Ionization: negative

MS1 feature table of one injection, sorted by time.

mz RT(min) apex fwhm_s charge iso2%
272.861 8.83 4.1e0 13 - -
112.985 8.84 1.1e1 4 - -
142.896 8.88 1.5e1 13 - -
145.902 8.88 8.1e0 12 - -
302.783 8.88 8.1e0 7 - -
310.799 8.89 5.2e0 12 - -
118.927 8.89 5.1e0 9 - -
200.896 8.91 2.0e1 9 - -
103.924 8.91 7.1e0 8 - -
182.856 8.91 3.0e0 10 - -
148.902 8.93 1.1e1 19 - -
145.898 8.94 1.1e1 8 - -
169.877 8.94 8.1e0 11 - -
824.516 8.94 6.1e0 5 - -
101.928 8.96 6.1e0 5 - -
163.894 8.98 7.1e0 5 - -
136.891 8.98 6.4e0 6 - -
102.949 9.00 1.1e1 32 - -
154.950 9.00 7.1e0 9 - -
247.937 9.03 4.1e0 8 - -
248.859 9.03 4.1e0 7 - -
167.881 9.06 8.1e0 19 - -
529.066 9.08 5.1e0 10 - -
146.934 9.11 6.8e0 6 - -
103.919 9.11 5.1e0 8 - -
140.901 9.15 1.6e1 6 - -
221.154 9.15 1.2e1 6 - -
216.832 9.15 1.1e1 6 - -
531.103 9.15 1.0e1 11 - -
305.784 9.15 9.3e0 9 - -
308.796 9.15 5.1e0 9 - -
117.931 9.17 1.2e1 16 - -
306.796 9.20 8.1e0 10 - -
200.896 9.22 1.8e1 12 - -
142.896 9.22 1.4e1 9 - -
202.894 9.22 1.3e1 6 - -
143.899 9.23 2.1e1 30 - -
114.941 9.23 5.9e0 7 - -
140.898 9.25 9.2e0 7 - -
293.179 9.27 1.6e1 5 - -
144.891 9.28 1.9e1 12 - -
102.969 9.30 5.1e0 8 - -
220.833 9.35 7.1e0 13 - -
146.944 9.37 1.1e1 6 - -
101.967 9.39 8.1e0 13 - -
457.793 9.39 5.1e0 7 - -
113.928 9.39 3.0e0 11 - -
103.922 9.40 7.1e0 32 - -
102.938 9.42 1.1e1 9 - -
250.948 9.42 9.1e0 10 - -
240.872 9.42 6.1e0 6 - -
188.884 9.42 5.1e0 6 - -
145.899 9.44 1.0e1 11 - -
200.891 9.45 2.1e1 12 - -
270.869 9.49 9.8e0 11 - -
176.851 9.54 1.4e1 10 - -
140.899 9.54 1.1e1 12 - -
174.867 9.56 1.6e1 16 - -
218.991 9.56 7.1e0 7 - -
240.867 9.57 1.2e1 6 - -
246.855 9.59 6.1e0 9 - -
224.830 9.59 3.0e0 5 - -
117.929 9.61 1.9e1 13 - -
100.936 9.61 1.6e1 20 - -
496.738 9.61 9.1e0 6 - -
144.893 9.62 2.1e1 8 - -
112.987 9.64 8.1e0 15 - -
238.868 9.66 6.1e0 12 - -
178.840 9.68 1.3e1 10 - -
140.899 9.68 1.3e1 7 - -
101.969 9.68 6.1e0 5 - -
368.972 9.69 2.2e1 9 - -
137.012 9.69 1.0e1 33 - -
258.824 9.69 9.1e0 11 - -
145.899 9.69 9.1e0 7 - -
260.825 9.69 8.1e0 9 - -
202.891 9.69 7.1e0 17 - -
190.889 9.71 1.0e1 15 - -
177.866 9.71 7.1e0 11 - -
219.836 9.71 5.1e0 6 - -
114.932 9.73 4.1e0 6 - -
169.874 9.74 6.1e0 7 - -
166.889 9.76 4.1e0 12 - -
154.949 9.78 6.1e0 9 - -
136.891 9.78 5.1e0 7 - -
201.890 9.79 6.6e0 12 - -
189.888 9.79 3.0e0 6 - -
145.893 9.83 1.0e1 8 - -
137.006 9.83 9.1e0 7 - -
418.793 9.83 5.1e0 9 - -
117.928 9.85 1.5e1 11 - -
146.939 9.85 1.0e1 13 - -
144.892 9.86 2.1e1 18 - -
142.892 9.91 1.2e1 8 - -
125.933 9.91 5.0e0 7 - -
118.928 9.93 1.1e1 7 - -
188.890 9.93 7.1e0 12 - -
166.898 9.95 5.5e0 9 - -
145.899 10.00 8.9e0 5 - -
136.895 10.02 6.1e0 12 - -
496.727 10.05 6.1e0 7 - -
199.855 10.05 5.1e0 10 - -
206.876 10.05 4.1e0 7 - -
100.932 10.08 1.9e1 13 - -
158.895 10.10 2.0e1 9 - -
182.857 10.10 3.0e0 16 - -
118.928 10.12 1.0e1 6 - -
100.935 10.13 1.8e1 13 - -
485.284 10.15 5.1e0 6 - -
134.895 10.17 1.0e1 33 - -
190.889 10.17 7.9e0 7 - -
129.937 10.17 6.1e0 7 - -
169.879 10.17 5.1e0 9 - -
143.898 10.19 1.6e1 27 - -
265.152 10.22 5.1e0 14 - -
188.888 10.22 4.1e0 9 - -
117.928 10.25 1.5e1 7 - -
137.012 10.27 1.0e1 9 - -
118.925 10.27 8.1e0 12 - -
102.933 10.27 7.3e0 12 - -
308.778 10.27 6.5e0 13 - -
243.859 10.29 9.1e0 8 - -
246.859 10.29 9.1e0 5 - -
142.891 10.32 1.5e1 19 - -
161.893 10.34 2.0e1 16 - -
248.942 10.34 7.1e0 8 - -
102.941 10.37 1.5e1 7 - -
304.780 10.37 9.2e0 13 - -
318.759 10.37 7.1e0 8 - -
258.818 10.39 9.1e0 7 - -
140.902 10.41 1.5e1 20 - -
244.860 10.41 7.8e0 8 - -
169.878 10.41 5.7e0 8 - -
117.928 10.42 1.8e1 11 - -
518.257 10.42 1.1e1 10 - -
167.880 10.42 6.1e0 7 - -
158.895 10.44 2.1e1 9 - -
502.286 10.44 1.6e1 8 - -
125.930 10.44 7.1e0 9 - -
249.156 10.46 1.4e1 15 - -
145.900 10.46 1.4e1 18 - -
344.868 10.46 7.6e0 10 - -
134.895 10.49 1.1e1 22 - -
190.893 10.49 7.1e0 5 - -
594.286 10.51 6.1e0 9 - -
237.865 10.51 2.6e0 10 - -
502.302 10.53 1.6e1 6 - -
485.278 10.54 7.1e0 16 - -
101.968 10.54 6.1e0 23 - -
593.280 10.56 1.7e1 11 - -
148.903 10.56 9.6e0 6 - -
143.905 10.58 1.2e1 8 - -
142.944 10.58 5.1e0 11 - -
142.894 10.59 1.2e1 11 - -
118.923 10.59 8.1e0 9 - -
103.924 10.59 7.1e0 9 - -
248.945 10.63 8.5e0 6 - -
270.870 10.63 6.1e0 10 - -
201.887 10.64 7.1e0 10 - -
178.843 10.66 1.6e1 9 - -
146.898 10.68 1.7e1 8 - -
202.894 10.68 1.0e1 15 - -
114.933 10.68 7.1e0 7 - -
118.929 10.73 1.1e1 10 - -
102.933 10.73 7.1e0 11 - -
163.896 10.73 4.1e0 7 - -
114.937 10.78 3.0e0 6 - -
148.901 10.81 8.1e0 8 - -
169.873 10.83 7.3e0 11 - -
158.896 10.85 1.9e1 7 - -
142.885 10.85 1.4e1 8 - -
137.007 10.85 1.4e1 7 - -
260.818 10.90 6.8e0 12 - -
825.547 10.92 5.1e0 7 - -
117.930 10.93 1.6e1 15 - -
140.902 10.93 1.3e1 28 - -
485.289 10.93 9.1e0 7 - -
158.893 10.95 1.5e1 11 - -
364.725 10.98 3.0e0 7 - -
145.895 11.00 9.9e0 6 - -
104.930 11.02 5.1e0 23 - -
826.556 11.04 1.4e1 9 - -
101.973 11.04 7.1e0 9 - -
148.904 11.05 1.0e1 17 - -
154.944 11.05 5.1e0 13 - -
100.936 11.07 2.1e1 12 - -
182.855 11.07 7.1e0 7 - -
101.937 11.07 6.1e0 7 - -
187.891 11.07 4.1e0 11 - -
146.923 11.09 6.1e0 8 - -
167.880 11.10 7.1e0 5 - -
184.896 11.10 4.1e0 8 - -
118.927 11.12 1.3e1 18 - -
102.932 11.14 8.5e0 11 - -
174.867 11.15 1.6e1 9 - -
176.850 11.15 1.1e1 16 - -
256.827 11.15 8.1e0 13 - -
158.895 11.17 1.8e1 21 - -
202.899 11.17 1.0e1 4 - -
142.888 11.19 1.6e1 13 - -
